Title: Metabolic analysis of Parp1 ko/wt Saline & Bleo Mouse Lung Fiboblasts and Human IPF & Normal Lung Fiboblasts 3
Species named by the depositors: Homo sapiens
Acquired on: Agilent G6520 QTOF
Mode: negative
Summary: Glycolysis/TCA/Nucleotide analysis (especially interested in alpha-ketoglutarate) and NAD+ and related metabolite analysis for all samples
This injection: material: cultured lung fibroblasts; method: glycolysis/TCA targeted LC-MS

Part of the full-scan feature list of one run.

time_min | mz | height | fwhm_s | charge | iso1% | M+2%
32.20 | 293.181 | 7.6e2 | 15 | - | - | -
32.20 | 150.937 | 7.6e2 | 34 | - | - | -
32.20 | 152.935 | 7.4e2 | 14 | - | - | -
32.20 | 173.957 | 7.0e2 | 7 | - | - | -
32.20 | 345.083 | 6.1e2 | 7 | - | - | -
32.21 | 262.059 | 7.9e2 | 18 | - | - | -
32.21 | 303.230 | 6.8e2 | 23 | - | - | -
32.21 | 709.937 | 5.8e2 | 10 | - | - | -
32.26 | 258.921 | 1.2e3 | 30 | - | - | -
32.26 | 312.910 | 6.5e2 | 17 | - | - | -
32.26 | 345.012 | 5.9e2 | 23 | - | - | -
32.28 | 130.088 | 7.0e2 | 7 | - | - | -
32.30 | 330.917 | 8.1e2 | 30 | - | - | -
32.30 | 113.022 | 5.7e2 | 10 | - | - | -
32.31 | 684.605 | 1.2e3 | 57 | - | - | -
32.31 | 969.000 | 6.8e2 | 20 | - | - | -
32.33 | 299.004 | 8.0e2 | 18 | - | - | -
32.33 | 723.491 | 6.9e2 | 19 | - | - | -
32.35 | 242.177 | 8.7e2 | 9 | - | - | -
32.35 | 757.978 | 7.2e2 | 49 | - | - | -
32.35 | 279.230 | 6.9e2 | 10 | - | - | -
32.35 | 984.992 | 6.3e2 | 12 | - | - | -
32.36 | 174.990 | 9.1e2 | 18 | - | - | -
32.36 | 151.053 | 7.5e2 | 12 | - | - | -
32.38 | 325.020 | 7.2e2 | 14 | - | - | -
32.38 | 223.020 | 6.1e2 | 24 | - | - | -
32.40 | 258.919 | 1.4e3 | 24 | - | - | -
32.40 | 724.486 | 1.1e3 | 50 | 2 | 54 | -
32.40 | 305.020 | 1.0e3 | 63 | - | - | -
32.40 | 271.084 | 7.9e2 | 37 | - | - | -
32.40 | 305.247 | 6.8e2 | 40 | - | - | -
32.40 | 709.941 | 6.7e2 | 129 | - | - | -
32.41 | 253.217 | 1.2e3 | 16 | - | - | -
32.41 | 183.005 | 1.0e3 | 23 | - | - | -
32.41 | 303.228 | 6.7e2 | 13 | - | - | -
32.41 | 593.982 | 6.3e2 | 5 | - | - | -
32.41 | 699.627 | 6.0e2 | 6 | - | - | -
32.41 | 211.061 | 5.9e2 | 17 | - | - | -
32.45 | 339.032 | 9.2e2 | 10 | - | - | -
32.46 | 311.168 | 1.0e3 | 48 | - | - | -
